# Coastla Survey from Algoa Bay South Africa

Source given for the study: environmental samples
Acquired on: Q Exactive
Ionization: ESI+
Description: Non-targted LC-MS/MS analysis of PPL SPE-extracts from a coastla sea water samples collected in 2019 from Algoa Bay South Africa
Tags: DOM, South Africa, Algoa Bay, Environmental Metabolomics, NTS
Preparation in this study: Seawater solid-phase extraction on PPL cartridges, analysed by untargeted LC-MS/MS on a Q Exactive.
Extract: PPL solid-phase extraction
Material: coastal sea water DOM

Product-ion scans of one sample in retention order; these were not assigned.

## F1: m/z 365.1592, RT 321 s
• 365.1581	100
• 347.1861	33
• 347.1493	82
• 329.1752	28
• 329.1385	41
• 319.1548	36
• 301.1439	55
• 287.1284	34
• 283.1334	34
• 273.1491	28
• 259.1324	33
• 255.1383	29
• 241.1222	33
• 213.1278	35
• 187.1117	27
• 173.0959	28
• 171.1168	36
• 133.1010	26

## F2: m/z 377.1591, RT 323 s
• 377.1577	100
• 359.1860	16
• 359.1486	46
• 341.1750	16
• 341.1382	21
• 331.1546	22
• 313.1434	28
• 299.1282	14
• 295.1328	17
• 285.1490	17
• 271.1327	17
• 267.1382	16
• 253.1222	16
• 243.1374	13
• 225.1277	16
• 215.1068	12
• 201.0912	14
• 135.0805	15

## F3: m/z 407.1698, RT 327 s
• 389.1971	55
• 389.1540	100
• 372.1491	33
• 371.1882	35
• 371.1483	67
• 361.1642	45
• 343.1538	70
• 325.1435	61
• 297.1479	37
• 283.1330	50
• 255.1373	38
• 213.1266	38
• 199.1120	34
• 187.1124	36
• 159.1163	34
• 137.0596	35
• 119.0859	38
• 109.0651	36

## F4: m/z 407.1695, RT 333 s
• 407.1654	100
• 389.1973	34
• 389.1548	71
• 371.1880	29
• 371.1470	45
• 361.1641	43
• 343.1541	42
• 325.1798	29
• 325.1437	34
• 301.1437	28
• 297.1489	27
• 283.1333	30
• 255.1385	29
• 213.1271	27
• 177.0905	29
• 173.0958	26
• 133.1012	29
• 123.0805	30

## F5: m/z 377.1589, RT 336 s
• 377.1576	100
• 359.1860	18
• 359.1491	37
• 341.1755	14
• 341.1382	21
• 331.1543	24
• 313.1798	11
• 313.1434	30
• 299.1279	11
• 295.1331	14
• 285.1488	15
• 271.1329	15
• 267.1382	16
• 253.1221	12
• 229.1224	13
• 225.1272	11
• 187.1113	11
• 161.0959	11

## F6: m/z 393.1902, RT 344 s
• 393.1872	100
• 375.1812	62
• 375.1422	46
• 357.1700	46
• 347.1495	29
• 329.1751	38
• 329.1383	31
• 315.1588	23
• 311.1643	30
• 269.1527	27
• 259.1325	24
• 241.1219	33
• 199.1114	24
• 171.1167	24
• 161.0962	29
• 135.0804	24
• 133.1010	24
• 123.0805	26

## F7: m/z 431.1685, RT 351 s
• 431.1656	100
• 413.1964	18
• 413.1502	26
• 395.1904	12
• 395.1400	11
• 385.1624	12
• 367.1918	12
• 367.1494	11
• 349.1782	9
• 307.1674	10
• 187.1114	9
• 173.0958	11
• 161.0955	12
• 159.0798	9
• 145.1006	9
• 135.0802	10
• 109.0649	10
• 107.0857	11

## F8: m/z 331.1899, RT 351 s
• 331.1945	100
• 313.1798	61
• 313.1432	66
• 313.1072	30
• 295.1693	38
• 285.1848	47
• 285.1487	51
• 271.1331	34
• 267.1729	36
• 267.1380	38
• 253.1215	31
• 239.1430	33
• 225.1273	37
• 161.0959	34
• 135.0802	37
• 133.1013	34
• 119.0858	30
• 107.0859	45

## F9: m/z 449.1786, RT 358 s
• 449.1758	100
• 431.2177	6
• 431.1603	12
• 413.1500	7
• 403.1685	6
• 387.1779	11
• 385.2067	7
• 367.1901	6
• 173.0958	7
• 145.1013	7
• 135.0808	7
• 133.1011	6
• 123.0802	6
• 119.0858	6
• 109.1012	6
• 109.0651	6
• 107.0858	8
• 95.0858	6

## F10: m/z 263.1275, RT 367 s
• 263.1267	100
• 245.1168	49
• 227.1066	44
• 217.1221	41
• 212.0832	18
• 203.1069	20
• 199.1118	64
• 175.1117	16
• 175.0756	18
• 171.1169	20
• 159.0806	20
• 157.1010	14
• 139.0391	15
• 135.0806	19
• 123.0443	18
• 109.0651	53
• 95.0495	22
• 85.0654	22

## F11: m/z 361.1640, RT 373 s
• 361.1631	100
• 343.1918	16
• 343.1537	45
• 343.1163	11
• 325.1804	11
• 325.1436	19
• 315.1591	30
• 301.1431	14
• 297.1484	31
• 283.1332	15
• 279.1378	13
• 269.1539	20
• 255.1383	20
• 251.1427	12
• 241.1227	11
• 227.1422	13
• 173.0955	10
• 169.0974	12

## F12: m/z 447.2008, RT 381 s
• 447.2056	100
• 429.2318	25
• 429.1880	48
• 411.1763	39
• 383.1858	53
• 365.1736	34
• 337.1788	24
• 175.1116	29
• 161.0961	34
• 145.1011	28
• 137.0964	26
• 135.0803	29
• 133.1014	27
• 121.1015	27
• 119.0858	24
• 109.0652	30
• 107.0857	32
• 95.0861	25

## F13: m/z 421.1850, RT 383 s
• 421.1816	100
• 404.1748	25
• 403.2129	24
• 403.1703	53
• 386.1678	23
• 385.2063	27
• 385.1619	28
• 375.1807	31
• 357.1674	29
• 339.1966	22
• 315.1592	32
• 311.1639	23
• 297.1495	21
• 177.0913	20
• 123.0805	26
• 121.1013	24
• 109.0652	20
• 107.0860	24

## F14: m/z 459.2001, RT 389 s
• 459.2059	100
• 441.2350	14
• 441.1862	28
• 423.1796	13
• 413.1960	13
• 395.1855	21
• 175.1119	15
• 173.0962	14
• 159.1170	12
• 159.0808	15
• 149.0964	14
• 147.0804	15
• 145.1010	14
• 123.0805	17
• 121.1016	13
• 119.0856	17
• 109.0651	13
• 107.0859	13

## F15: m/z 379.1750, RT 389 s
• 379.1737	100
• 362.1652	32
• 361.2054	34
• 361.1645	83
• 344.1528	27
• 343.1538	62
• 333.1699	41
• 315.1590	61
• 297.1487	34
• 287.1647	29
• 273.1483	31
• 269.1535	32
• 255.1378	36
• 227.1431	27
• 187.1114	27
• 171.1167	33
• 119.0856	33
• 107.0858	33

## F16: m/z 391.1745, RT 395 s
• 391.1728	66
• 373.2045	23
• 373.1644	30
• 355.1889	16
• 355.1580	14
• 345.1700	19
• 327.1954	10
• 327.1593	17
• 313.1433	9
• 309.1487	10
• 299.1643	10
• 285.1485	12
• 267.1385	10
• 239.1427	10
• 229.1218	10
• 167.0340	9
• 149.0233	100
• 109.0652	10

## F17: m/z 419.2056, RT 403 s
• 401.1993	100
• 401.1466	67
• 383.1865	59
• 373.2038	49
• 373.1657	36
• 355.1904	59
• 355.1534	35
• 337.1804	33
• 199.1114	35
• 171.1169	34
• 157.1012	35
• 135.0806	41
• 133.1013	45
• 123.0808	38
• 119.0858	35
• 107.0860	35
• 105.0700	35
• 95.0861	35

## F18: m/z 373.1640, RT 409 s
• 373.1622	100
• 355.1902	25
• 355.1530	27
• 337.1427	10
• 327.1591	18
• 309.1806	11
• 309.1484	10
• 281.1537	8
• 225.1265	10
• 189.0911	9
• 187.1114	9
• 167.0702	45
• 163.0752	30
• 161.0598	20
• 149.0598	11
• 135.0441	87
• 131.0491	14
• 119.0857	8

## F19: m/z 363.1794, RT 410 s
• 363.1782	100
• 345.1696	19
• 345.1318	5
• 327.1594	12
• 317.1747	11
• 309.1487	5
• 303.1587	4
• 299.1643	12
• 285.1483	5
• 281.1536	7
• 271.1694	6
• 257.1534	7
• 253.1590	5
• 239.1426	5
• 229.1222	5
• 159.1167	5
• 145.1015	5
• 123.0808	4

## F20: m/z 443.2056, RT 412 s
• 425.1947	100
• 407.1850	55
• 397.2014	47
• 379.1903	51
• 227.1063	44
• 175.0758	50
• 171.1166	45
• 161.0960	49
• 149.0962	44
• 147.1170	45
• 147.0805	54
• 145.1014	57
• 135.0806	57
• 121.1013	48
• 107.0859	53
• 95.0860	50
• 83.0496	45
• 81.0705	47

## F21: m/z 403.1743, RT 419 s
• 403.1725	100
• 385.2042	22
• 385.1581	18
• 367.1907	13
• 367.1549	10
• 357.2072	10
• 357.1688	12
• 343.1537	9
• 341.1728	10
• 339.1953	13
• 339.1582	11
• 321.1844	9
• 311.1641	9
• 217.1227	8
• 149.0959	8
• 135.0805	8
• 133.1013	8
• 107.0858	11

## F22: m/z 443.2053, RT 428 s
• 443.2109	100
• 425.1949	20
• 407.1826	10
• 397.1998	10
• 173.1329	7
• 173.0963	9
• 161.0958	9
• 159.1171	7
• 149.0963	7
• 147.0803	7
• 145.1012	8
• 135.0802	7
• 121.1008	11
• 119.0858	8
• 117.0910	7
• 109.0649	8
• 95.0861	8
• 93.0704	7

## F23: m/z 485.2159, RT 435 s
• 485.2156	100
• 467.1955	29
• 449.1945	15
• 199.1119	12
• 187.1114	13
• 175.1120	18
• 161.0963	15
• 159.1171	17
• 157.1014	13
• 149.0964	18
• 145.1017	13
• 135.0809	13
• 123.0807	17
• 121.1018	18
• 119.0859	19
• 109.0653	16
• 107.0860	19
• 95.0862	18

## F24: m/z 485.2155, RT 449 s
• 485.2143	100
• 467.1945	18
• 175.1119	15
• 173.1329	12
• 171.1168	13
• 163.1120	10
• 161.0962	11
• 157.1012	10
• 147.1171	13
• 145.1012	16
• 135.0803	13
• 133.1014	14
• 123.0808	10
• 121.1014	12
• 109.0649	11
• 107.0858	11
• 105.0702	13
• 95.0858	10

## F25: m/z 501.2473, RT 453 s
• 501.2430	100
• 483.2445	38
• 187.1122	24
• 175.1119	30
• 173.0966	25
• 159.1166	40
• 157.1015	26
• 149.0964	22
• 147.1171	32
• 147.0807	23
• 145.1015	26
• 133.1014	30
• 123.0811	22
• 121.1017	30
• 119.0859	35
• 107.0859	30
• 105.0704	30
• 95.0861	35

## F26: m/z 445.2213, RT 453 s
• 427.2172	100
• 427.1706	58
• 409.1993	81
• 399.2180	54
• 381.2086	80
• 171.1173	57
• 159.1171	56
• 149.0964	57
• 147.1173	45
• 145.1012	43
• 135.1166	44
• 135.0805	50
• 133.1015	54
• 121.1014	61
• 119.0858	50
• 109.1015	52
• 107.0861	67
• 95.0861	48

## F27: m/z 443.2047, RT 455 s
• 443.2061	100
• 425.2354	14
• 425.1874	16
• 397.1990	12
• 183.1166	11
• 173.0964	10
• 161.0963	11
• 159.1165	12
• 157.1009	13
• 147.1169	10
• 135.0803	11
• 131.0858	11
• 119.0858	13
• 109.1013	10
• 107.0859	11
• 105.0701	11
• 95.0860	14
• 81.0704	12

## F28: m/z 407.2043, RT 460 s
• 407.2025	100
• 389.2004	12
• 371.1828	8
• 343.1899	9
• 333.1682	8
• 301.1801	7
• 173.0961	7
• 149.0965	7
• 147.1169	6
• 133.1012	7
• 131.0854	6
• 121.1016	8
• 119.0857	8
• 109.1011	8
• 107.0860	11
• 105.0703	8
• 93.0704	7
• 81.0704	7

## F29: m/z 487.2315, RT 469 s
• 487.2303	100
• 469.2625	22
• 469.2104	20
• 187.1122	18
• 173.0961	19
• 161.0962	21
• 157.1016	19
• 147.1168	23
• 145.1012	21
• 135.0808	18
• 133.1016	25
• 131.0860	19
• 123.0808	17
• 121.1017	17
• 119.0859	27
• 107.0862	18
• 95.0860	31
• 93.0702	17

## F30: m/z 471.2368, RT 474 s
• 453.2245	100
• 407.2211	73
• 173.0961	72
• 171.1168	56
• 159.1170	80
• 147.1165	56
• 145.1010	78
• 137.0960	58
• 135.0803	82
• 133.1014	59
• 123.0808	64
• 121.1012	78
• 119.0856	70
• 109.1015	76
• 107.0858	90
• 105.0702	60
• 95.0861	62
• 81.0705	59

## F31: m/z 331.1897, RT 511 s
• 331.1891	100
• 313.1795	33
• 313.1431	15
• 285.1851	23
• 285.1487	9
• 271.1676	10
• 267.1742	14
• 229.1223	7
• 197.1330	7
• 161.0962	7
• 159.1169	8
• 157.1016	9
• 145.1014	9
• 133.1012	9
• 119.0857	8
• 113.0601	16
• 107.0859	8
• 95.0859	9

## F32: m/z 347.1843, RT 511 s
• 347.1835	100
• 329.2119	12
• 329.1746	31
• 311.1642	12
• 301.1800	18
• 283.1690	20
• 269.1538	9
• 255.1744	10
• 191.1070	9
• 183.1171	8
• 175.1121	8
• 163.1119	11
• 149.0965	10
• 145.1014	10
• 133.1011	9
• 121.1011	8
• 95.0859	8
• 83.0497	9

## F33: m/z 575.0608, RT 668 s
• 557.0490	5
• 452.9870	3
• 427.0087	11
• 276.9042	10
• 150.1040	4
• 131.0492	100
• 103.0545	14

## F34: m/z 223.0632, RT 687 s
• 223.0637	100
• 185.1859	27
• 177.1277	32
• 177.1135	52
• 177.0902	29
• 164.0826	40
• 163.1120	47
• 140.1184	35
• 138.1023	40
• 136.0870	29
• 135.1171	33
• 135.0801	29
• 114.1022	25
• 112.0879	28
• 107.0860	48
• 97.0762	33
• 93.0704	32
• 83.0860	25

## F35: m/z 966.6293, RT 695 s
• 955.6592	3
• 633.5033	8
• 615.4993	4
• 615.3521	5
• 599.4904	3
• 527.2999	4
• 293.1743	41
• 265.1800	6
• 259.1692	33
• 237.1120	100
• 219.1743	23
• 219.1023	4
• 209.1168	31
• 191.1065	4
• 181.0497	11
• 163.1117	4
• 95.0859	5
• 81.0705	6

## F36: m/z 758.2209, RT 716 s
• 440.1493	4
• 429.0888	9
• 415.0384	10
• 359.0285	35
• 355.0688	11
• 344.9762	18
• 341.0181	6
• 299.0618	100
• 285.0099	13
• 283.0310	9
• 281.0499	15
• 239.0949	23
• 227.0226	4
• 225.0424	21
• 221.0847	10
• 167.0553	31
• 149.0448	18
• 91.0578	37

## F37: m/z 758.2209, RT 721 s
• 503.1079	4
• 429.0887	8
• 415.0362	11
• 359.0283	39
• 355.0697	12
• 344.9763	18
• 341.0178	4
• 299.0616	100
• 285.0090	11
• 283.0303	7
• 281.0508	15
• 239.0947	23
• 227.0219	4
• 225.0429	21
• 221.0843	11
• 167.0554	34
• 149.0449	23
• 91.0578	38

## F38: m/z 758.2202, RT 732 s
• 503.1073	6
• 429.0883	13
• 415.0362	13
• 359.0280	39
• 355.0696	15
• 344.9761	15
• 341.0172	4
• 299.0614	100
• 285.0094	9
• 283.0304	5
• 281.0506	15
• 239.0947	24
• 227.0219	4
• 225.0427	20
• 221.0842	11
• 167.0553	29
• 149.0448	23
• 91.0578	32

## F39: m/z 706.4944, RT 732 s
• 663.4522	33
• 607.3906	60
• 551.3282	52
• 495.2654	100
• 439.2030	47
• 383.1403	29
• 327.0780	14

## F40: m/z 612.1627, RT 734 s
• 373.0797	7
• 371.1001	4
• 355.0696	52
• 303.0198	2
• 299.0614	100
• 297.0822	12
• 285.0094	15
• 283.0309	5
• 281.0506	13
• 268.9793	3
• 227.0219	7
• 225.0428	28
• 223.0634	39
• 91.0578	14

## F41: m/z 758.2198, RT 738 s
• 503.1074	5
• 429.0890	10
• 415.0365	12
• 359.0282	36
• 355.0696	12
• 344.9762	14
• 341.0169	4
• 299.0615	100
• 285.0096	9
• 283.0302	6
• 281.0506	15
• 239.0948	24
• 227.0220	4
• 225.0428	19
• 221.0841	12
• 167.0553	30
• 149.0448	23
• 91.0578	35

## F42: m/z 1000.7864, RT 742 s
• 680.4875	2
• 663.4540	28
• 607.3908	53
• 551.3286	48
• 495.2659	100
• 481.2480	2
• 439.2037	53
• 383.1405	27
• 327.0775	10

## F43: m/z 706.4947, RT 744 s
• 663.4528	37
• 607.3906	64
• 551.3282	58
• 495.2656	100
• 439.2028	54
• 383.1400	29
• 327.0777	14
• 236.1494	3

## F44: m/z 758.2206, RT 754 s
• 503.1075	5
• 429.0886	12
• 415.0364	13
• 359.0281	38
• 355.0696	13
• 344.9762	16
• 341.0172	4
• 299.0615	100
• 285.0094	9
• 283.0303	6
• 281.0507	16
• 239.0948	24
• 227.0218	4
• 225.0428	19
• 221.0842	12
• 167.0553	33
• 149.0448	23
• 91.0578	35

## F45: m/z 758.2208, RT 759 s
• 429.0885	9
• 415.0363	12
• 359.0281	34
• 355.0694	12
• 344.9762	17
• 342.9971	4
• 341.0175	4
• 299.0614	100
• 285.0092	10
• 283.0302	6
• 281.0508	15
• 239.0947	23
• 227.0220	5
• 225.0427	21
• 221.0842	11
• 167.0553	32
• 149.0448	24
• 91.0578	35

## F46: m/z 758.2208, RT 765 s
• 503.1079	5
• 429.0887	12
• 415.0363	15
• 359.0279	36
• 355.0698	12
• 344.9764	15
• 341.0175	4
• 299.0614	100
• 285.0094	8
• 283.0308	5
• 281.0507	15
• 239.0947	23
• 227.0217	4
• 225.0428	18
• 221.0841	12
• 167.0553	31
• 149.0448	23
• 91.0578	32

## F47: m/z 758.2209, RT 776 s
• 429.0883	10
• 415.0362	12
• 359.0285	35
• 355.0703	15
• 344.9767	17
• 342.9959	4
• 341.0188	5
• 299.0615	100
• 285.0099	9
• 283.0303	6
• 281.0506	16
• 239.0946	24
• 227.0218	7
• 225.0428	20
• 221.0844	11
• 167.0552	33
• 149.0449	20
• 91.0578	38

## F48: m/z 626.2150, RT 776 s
• 429.0876	10
• 373.0801	14
• 371.1006	19
• 359.0282	36
• 355.0695	100
• 303.0191	9
• 299.0613	71
• 285.0094	68
• 283.0303	5
• 281.0502	12
• 268.9783	18
• 266.9983	5
• 227.0217	11
• 225.0428	39
• 223.0633	49
• 167.0554	10
• 149.0449	8
• 91.0578	77

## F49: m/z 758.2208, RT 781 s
• 429.0895	10
• 415.0373	11
• 359.0282	38
• 355.0707	15
• 344.9770	14
• 324.9848	6
• 299.0942	6
• 299.0615	100
• 285.0110	9
• 283.0305	7
• 281.0511	15
• 268.9782	5
• 239.0951	28
• 225.0428	18
• 221.0840	14
• 167.0556	30
• 149.0451	20
• 91.0578	33

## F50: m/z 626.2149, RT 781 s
• 429.0884	13
• 373.0801	13
• 371.1009	23
• 359.0279	37
• 355.0696	100
• 303.0198	11
• 299.0614	74
• 297.0823	6
• 285.0094	62
• 283.0299	7
• 281.0507	11
• 268.9781	17
• 227.0222	9
• 225.0427	38
• 223.0634	47
• 167.0553	10
• 149.0448	9
• 91.0578	69

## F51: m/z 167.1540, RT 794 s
• 167.1541	12
• 143.9967	6
• 125.9863	3
• 120.9809	15
• 102.9706	26
• 84.9602	100
